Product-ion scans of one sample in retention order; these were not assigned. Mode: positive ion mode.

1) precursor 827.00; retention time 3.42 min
237.2570:9 340.3065:15 402.4522:10 405.3031:10 530.4467:11 633.5917:11 639.2645:10 664.3466:18 676.9751:10 696.2009:11 723.4846:9 736.1647:9 738.3103:13 764.3685:18 765.1152:19 766.4995:17 782.2796:24 783.1960:42 791.2932:16 808.0901:100 809.1594:91 810.1495:20

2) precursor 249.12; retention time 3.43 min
160.0211:5 177.1333:4 187.0829:22 188.2429:5 190.0066:7 193.0060:5 202.0468:6 203.0486:14 204.0041:12 205.1021:19 207.0492:8 212.9581:7 221.1125:8 230.0687:18 231.0005:100 232.0269:25 239.8329:7

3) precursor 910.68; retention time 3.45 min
362.2375:32 465.7384:35 504.3479:18 517.0684:20 519.0893:18 533.3637:17 537.8527:20 540.0983:28 566.4154:25 569.9049:17 668.0159:16 682.4264:17 693.4324:60 709.8576:45 739.0855:18 805.4016:19 820.8950:20 856.2864:24 864.2410:18 866.0158:35 891.8544:100 892.5101:21

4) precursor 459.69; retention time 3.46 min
395.9483:5 397.1524:4 398.0758:8 399.0673:6 406.0621:6 413.0023:11 414.0073:12 415.2278:22 416.1483:19 423.1324:18 424.1199:18 425.0906:9 441.0768:96 442.0887:100 443.0645:17 450.2579:7

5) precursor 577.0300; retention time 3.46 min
471.2492:4 497.3019:6 513.0919:4 514.1210:8 515.1387:8 516.2818:5 517.0983:4 523.1013:5 531.1339:7 532.2250:10 533.1573:6 540.0416:6 541.0411:16 542.1444:5 558.1428:64 559.0935:100 560.1024:14

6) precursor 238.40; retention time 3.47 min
152.0734:5 176.0762:7 177.9439:6 179.1127:8 182.0510:8 192.0411:12 193.0556:4 194.1306:7 195.1176:5 203.0502:4 210.0594:6 220.0532:100 221.0603:33

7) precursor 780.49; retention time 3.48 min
299.2859:14 307.3241:13 393.2143:13 395.2763:17 418.1949:18 466.0591:27 490.0894:11 502.9279:10 557.7861:16 699.9317:24 701.0825:13 718.2372:20 718.8082:13 727.0220:18 734.2601:17 736.2780:12 743.7591:13 744.4202:33 749.0682:11 762.1376:100 763.1152:59 770.9246:17

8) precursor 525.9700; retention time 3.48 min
423.1846:5 462.0246:5 462.9504:7 463.4561:5 464.2703:8 465.0173:4 466.1794:9 467.1285:4 479.2769:7 480.1938:7 481.2714:15 482.1383:16 488.9662:8 490.0120:25 491.0613:21 507.0933:71 508.1242:100 509.0664:33

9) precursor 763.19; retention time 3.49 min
321.7448:4 341.2850:7 404.2393:5 428.3284:4 473.3257:4 532.9838:7 540.3766:10 550.4247:4 576.6824:12 581.2326:4 602.1825:7 674.7651:8 699.3594:5 701.9930:5 719.2307:8 722.6019:9 726.9562:10 727.8585:9 741.2491:8 744.1862:4 745.0922:100 746.1812:14

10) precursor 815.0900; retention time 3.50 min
302.0979:11 452.0585:14 667.0995:14 683.1813:9 696.9545:27 708.2601:12 724.1783:18 735.1846:12 752.1215:32 761.0922:10 762.0587:11 765.2166:10 770.5033:10 771.2278:10 778.6168:13 779.3024:16 780.1556:9 782.9059:14 796.0571:70 797.0165:100 797.5228:65 805.7186:22

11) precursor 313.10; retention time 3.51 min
251.1726:6 253.0399:5 267.1022:13 268.0829:5 269.0962:10 277.0842:11 285.2613:5 295.0268:100 296.0399:17

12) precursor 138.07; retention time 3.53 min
81.9821:7 96.8898:26 110.0433:18 110.9681:37 119.9513:32 121.0507:100

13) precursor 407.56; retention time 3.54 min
335.1700:4 344.0963:6 345.0872:7 346.0122:8 347.2286:5 348.0084:6 361.1008:15 362.0646:11 363.1542:21 364.2107:16 371.1228:10 372.0408:18 379.0623:5 389.0965:100 390.1163:86 390.9668:6

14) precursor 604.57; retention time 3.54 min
212.0596:4 362.1135:4 435.1776:4 491.2187:5 499.2818:7 506.1519:5 519.7684:5 525.9159:4 542.1046:9 543.1518:13 546.2593:6 550.2891:6 551.0906:7 558.1835:5 560.1234:17 560.7816:6 561.3381:9 568.0081:20 569.0494:24 586.1122:100 587.0499:61 588.2777:4

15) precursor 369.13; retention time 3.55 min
307.1189:6 322.0571:5 323.1188:11 324.1350:4 325.2760:11 332.9924:12 350.1807:25 351.0818:100 352.1227:22

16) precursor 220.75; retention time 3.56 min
154.1363:4 160.0127:10 161.0497:9 161.9944:9 170.0531:5 174.0483:13 174.9746:22 176.0141:22 176.9765:18 178.0467:12 179.0151:7 191.0763:4 192.1089:14 193.1510:10 197.2368:5 202.0093:70 203.0332:100 204.0311:14 210.8957:7

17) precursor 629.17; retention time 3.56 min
454.0567:4 522.0922:6 530.9291:9 541.3275:5 549.0756:9 568.2620:8 583.0738:5 585.2167:15 592.9969:37 593.9337:22 610.1775:8 611.0854:100 611.9730:34 619.8947:10

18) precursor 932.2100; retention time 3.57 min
405.1926:50 455.8151:32 481.2414:28 509.0631:23 512.5334:28 520.1338:53 534.2225:40 552.3159:54 685.0484:47 733.8958:27 735.4680:32 780.2670:24 800.1461:27 827.6527:27 869.0005:50 877.2528:26 887.9283:29 889.1182:25 895.1487:48 912.9764:99 913.5480:91 914.2008:100

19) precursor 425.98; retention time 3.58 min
363.1820:7 364.0882:5 366.0869:6 379.0573:6 380.0415:10 381.1697:13 382.1497:11 389.0600:14 390.0454:13 391.0226:6 407.0470:81 408.1004:100 408.9622:16

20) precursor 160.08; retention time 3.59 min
73.9149:8 99.9898:5 113.9294:14 115.9272:7 118.0253:6 128.0885:6 132.0677:7 141.9074:100 142.9466:35

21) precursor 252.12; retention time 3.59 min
164.1071:5 192.1675:5 206.0297:7 208.0888:7 216.0776:6 224.2522:4 233.0858:7 234.0758:100 235.0304:7

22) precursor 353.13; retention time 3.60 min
291.1490:6 292.1372:4 292.9395:5 307.1216:13 308.1538:6 309.1643:13 310.1137:4 317.0553:10 325.1060:5 334.1803:9 335.0713:100 336.1046:19

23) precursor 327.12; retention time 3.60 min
252.8892:5 265.1562:5 266.9858:6 281.1060:11 282.0498:4 283.1542:9 290.9755:12 299.1952:6 308.2471:6 309.0702:100 310.1949:18

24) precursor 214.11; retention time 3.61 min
121.9570:19 125.9319:5 150.0266:10 154.0309:15 157.9397:4 168.0587:100 186.0884:6 196.0049:59

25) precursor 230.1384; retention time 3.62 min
156.0354:9 161.9989:100 170.0430:14 184.1654:7 194.0650:6 211.9923:42 213.0612:5

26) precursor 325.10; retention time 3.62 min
212.0038:4 263.0692:7 265.0309:5 268.1150:94 269.1226:35 279.1778:15 280.1981:6 281.1298:19 289.0616:9 306.1624:6 307.0342:100 308.0348:15

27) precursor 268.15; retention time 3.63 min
194.0696:6 206.1472:6 208.0845:7 210.1198:4 222.0314:16 223.0755:4 224.1425:9 232.0367:8 240.1457:6 250.1244:100 250.9925:17

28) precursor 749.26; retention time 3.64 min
407.1256:7 577.9727:7 616.9147:8 624.0944:7 636.7675:13 647.5996:16 651.4098:8 659.2106:8 668.9567:7 681.6329:8 688.3180:12 689.1405:9 695.2201:7 703.2795:10 705.0447:34 706.2369:9 712.7030:14 713.6245:29 714.4374:17 718.2424:7 731.1748:100 732.0849:44

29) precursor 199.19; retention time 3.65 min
69.9639:5 82.9682:7 83.9201:7 95.0546:6 95.9169:5 97.9135:5 109.9972:5 110.8927:9 125.1610:5 138.0855:5 139.0175:10 140.0661:5 152.9907:14 154.0312:6 157.0487:9 157.9279:28 163.0954:24 164.0495:5 171.1969:10 181.0057:100 182.0406:24 189.8783:7

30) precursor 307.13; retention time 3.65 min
244.1020:4 245.1213:11 246.0303:6 246.9787:7 248.1095:4 260.2132:5 261.1769:14 262.1344:16 263.1678:16 264.0428:5 271.1076:8 277.1467:5 288.1705:20 289.0450:100 290.2094:26 298.3523:4

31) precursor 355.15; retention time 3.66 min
251.0051:5 291.1331:5 293.1007:5 309.1310:15 310.0432:5 311.1910:10 319.0273:10 336.2450:8 337.0135:100 338.0571:20

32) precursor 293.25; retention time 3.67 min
128.0499:100 247.1298:9 248.0748:5 249.0262:14 265.0867:8 275.1237:56 276.0760:16

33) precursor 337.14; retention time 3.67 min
128.0613:5 275.2540:4 291.0258:10 292.0636:4 293.0463:11 301.0804:11 319.1087:100 319.9905:19

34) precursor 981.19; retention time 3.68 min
375.1331:60 521.2542:34 523.5120:55 531.9108:30 648.5551:54 678.4781:95 758.9964:63 759.6155:57 790.6438:74 838.5823:82 878.7288:63 881.9738:90 900.2974:27 920.0742:49 933.0084:73 936.1453:99 940.2818:76 944.9067:26 951.4312:43 962.1835:100 962.8314:93 964.6962:40

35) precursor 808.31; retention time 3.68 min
364.0453:11 381.2684:12 423.3260:13 427.0670:16 448.2656:12 538.1825:10 549.9886:14 557.8157:21 571.0637:13 603.7217:19 708.4589:13 711.4861:11 731.0748:17 746.2950:16 747.2466:15 760.7014:15 764.2110:45 772.6633:11 773.2452:35 789.8910:100 790.5709:42 791.2875:26

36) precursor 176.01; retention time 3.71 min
88.8679:5 98.1052:5 109.1301:4 116.0113:29 119.0336:4 129.9369:37 131.0877:5 131.9756:5 133.0605:9 134.1457:6 140.0953:9 144.1682:6 146.1397:6 148.1136:44 157.0361:10 157.9168:100 159.1147:14 159.8169:5

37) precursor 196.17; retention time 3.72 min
83.9073:11 136.0376:11 138.1241:4 149.9473:15 152.0358:6 154.0081:9 161.1275:4 168.1284:5 178.0045:100 178.9863:16

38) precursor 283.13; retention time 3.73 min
183.0107:5 195.0971:10 211.1121:4 221.0508:8 222.0544:6 237.0650:13 238.1175:6 239.2100:8 247.1284:11 255.0451:6 264.2388:10 265.0677:100 266.0552:14

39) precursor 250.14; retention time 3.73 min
144.0301:7 169.0333:5 188.0795:4 189.1091:7 190.1464:9 191.0918:8 200.9902:23 204.1069:11 205.0662:4 206.0632:19 222.0926:5 231.0716:4 232.0463:100 232.9932:10

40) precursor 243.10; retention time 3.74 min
126.8443:7 182.0804:5 183.0591:12 184.0531:5 187.0148:5 196.1538:5 197.0356:21 198.0009:7 199.2089:7 200.9318:5 206.9825:5 211.1590:7 212.1338:5 215.0677:13 224.1979:16 225.0873:100 226.0210:26

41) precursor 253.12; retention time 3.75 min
164.1595:10 191.0578:7 192.0589:11 193.1018:7 194.1146:11 197.1262:7 206.1099:10 206.9935:19 208.0505:7 209.1259:12 211.0363:4 217.1339:7 219.9991:8 221.1013:5 225.2269:8 234.1258:35 235.0452:100 236.1626:11 243.8321:5

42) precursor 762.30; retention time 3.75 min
285.0861:5 301.1634:6 307.8413:5 366.1344:4 392.0238:6 464.5191:6 535.8911:6 616.8186:9 662.3298:6 670.3870:11 682.2994:11 700.1080:11 700.8925:7 718.1474:20 725.5573:15 726.2379:18 744.1443:100 745.0305:8 753.6892:8

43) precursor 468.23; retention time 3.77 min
336.2071:5 406.1341:7 408.1945:4 415.0456:4 422.1755:7 423.2315:5 424.2102:12 425.1934:8 432.0793:16 433.1121:11 449.2238:12 450.0975:100 451.0907:30

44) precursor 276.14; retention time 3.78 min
186.1187:5 202.0775:4 204.0463:6 212.1277:8 214.1126:6 215.0873:8 216.1641:11 217.0945:5 218.1673:8 230.0758:21 231.0306:8 232.1000:25 234.1315:4 239.9183:8 240.9569:6 245.9982:5 248.0656:10 258.0791:100 259.0108:28

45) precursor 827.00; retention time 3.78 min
262.3092:16 309.2588:15 383.8326:14 401.4762:20 430.3118:16 460.3139:17 507.8625:14 578.3348:21 680.9041:14 709.3043:13 721.4368:21 733.2887:14 746.2230:21 763.3275:14 773.3697:26 774.3160:15 782.3586:26 783.1342:15 790.9547:16 797.0714:14 808.6085:100 809.3501:43

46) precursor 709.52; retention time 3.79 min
269.2465:6 275.1818:6 385.4006:8 522.1923:6 610.4005:11 628.1383:10 629.2907:16 641.9746:11 647.1361:7 648.1964:8 649.3945:7 655.3245:12 655.9702:8 663.1523:9 664.0873:28 665.2042:28 673.0615:18 673.9835:14 678.9604:13 691.2178:100 692.1943:52 693.3530:10

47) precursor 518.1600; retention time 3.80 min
259.1426:33 370.0519:4 388.1034:12 428.9763:4 464.9833:5 472.1547:8 473.0322:4 474.2759:8 482.1130:12 482.9697:27 499.2195:8 500.0313:100 501.0124:30

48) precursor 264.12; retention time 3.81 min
218.1009:11 220.1335:10 236.1289:5 246.0939:100 247.1892:5

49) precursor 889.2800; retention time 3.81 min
387.1170:63 443.9138:26 464.1150:30 516.3217:54 548.4551:39 554.0151:41 597.0358:21 700.1724:25 701.1555:32 722.0693:35 728.9658:46 757.2419:28 795.1819:43 801.2249:48 826.5414:100 827.4861:45 835.8655:63 853.2964:50 860.9510:21 869.9995:20 871.0088:68 872.1886:37

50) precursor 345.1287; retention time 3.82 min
273.1469:4 283.1247:6 284.1749:5 285.0079:5 299.1017:18 300.1459:8 301.1260:11 302.1805:5 309.0261:7 313.1059:6 317.2031:13 326.1129:15 327.0513:100 328.0726:39

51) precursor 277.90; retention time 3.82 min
173.9545:4 196.1569:6 204.1826:6 214.1704:5 216.0009:11 216.9577:5 218.2163:9 230.0445:4 231.0498:12 232.1161:25 233.1138:20 234.1456:14 235.0596:13 236.1975:6 242.0605:9 243.0580:4 249.1597:7 250.2358:6 259.0171:62 260.1002:100 261.1549:17

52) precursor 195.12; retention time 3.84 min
88.8735:100 106.9232:9 133.0064:96 137.9912:19 149.0121:5 149.9269:6 150.9490:23 153.0555:5 167.0920:7 176.0853:4 177.0116:80 178.0110:10

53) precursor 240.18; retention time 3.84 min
150.0976:7 195.0372:100 212.1242:8 222.0847:36 222.9976:5

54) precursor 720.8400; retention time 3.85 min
390.0731:9 475.2108:8 528.2468:8 535.6915:10 587.3239:10 614.2029:9 617.9517:11 623.1036:10 666.9513:10 674.3292:13 675.2659:15 676.2913:13 677.1736:31 678.2856:8 685.1625:28 685.9802:17 688.5208:11 701.4095:8 702.1791:76 703.2264:100 704.0073:10 711.3918:18

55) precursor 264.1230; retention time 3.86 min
203.1823:4 205.1629:6 219.0063:12 220.1158:5 221.0743:15 229.1200:6 235.1137:5 247.0387:100 248.0505:16

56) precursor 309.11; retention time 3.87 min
246.0882:4 247.0460:6 247.9743:7 249.0998:7 262.1439:4 263.0829:12 264.1976:14 265.1109:11 273.1083:8 279.0444:17 290.1097:34 291.1394:100 292.0562:21

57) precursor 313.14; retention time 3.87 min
251.0233:6 267.0089:12 269.1235:10 277.0891:8 278.0087:4 285.0442:4 295.1079:100 296.1244:17

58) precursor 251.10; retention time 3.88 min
169.0325:5 189.1025:7 190.0156:6 200.9689:15 202.0828:6 205.0873:8 206.0567:4 207.0827:22 232.0786:57 233.0568:100 234.0435:10

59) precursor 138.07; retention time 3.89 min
81.9456:12 93.0665:4 94.9621:8 96.0363:13 97.0297:19 97.9124:4 102.1312:7 104.0562:4 105.9737:4 109.0569:6 110.0677:38 111.0392:27 119.9514:26 120.9685:100 123.0208:6

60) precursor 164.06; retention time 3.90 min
113.0042:7 121.9129:100 145.9740:6 146.9745:16

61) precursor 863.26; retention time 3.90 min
260.2324:12 486.1826:13 506.9906:15 534.8969:13 544.1401:25 574.1880:38 595.3080:23 687.2889:28 696.6470:16 716.9963:31 727.3845:12 790.8397:17 801.1365:13 803.2255:13 809.2976:16 819.0721:40 826.1130:11 826.9523:32 831.1863:17 844.4189:33 845.1384:100 846.1286:42

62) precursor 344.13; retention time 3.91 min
282.1991:5 298.0866:11 300.2161:12 308.0396:17 309.0565:8 326.0615:100 327.0694:27

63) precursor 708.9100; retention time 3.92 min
237.0470:7 279.2634:5 350.3900:6 503.9775:6 510.0769:6 560.0933:5 595.0350:6 620.2927:7 626.9316:7 637.0759:8 648.1878:8 664.1019:25 665.3084:33 671.8940:5 672.4230:13 673.0807:8 674.3257:6 679.4768:7 690.2142:100 691.1483:75 692.1259:14 696.5324:9

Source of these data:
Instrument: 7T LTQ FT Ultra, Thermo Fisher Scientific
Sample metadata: run type: pooled QC; method: reverse phase LC, positive ESI, FT-ICR
Title: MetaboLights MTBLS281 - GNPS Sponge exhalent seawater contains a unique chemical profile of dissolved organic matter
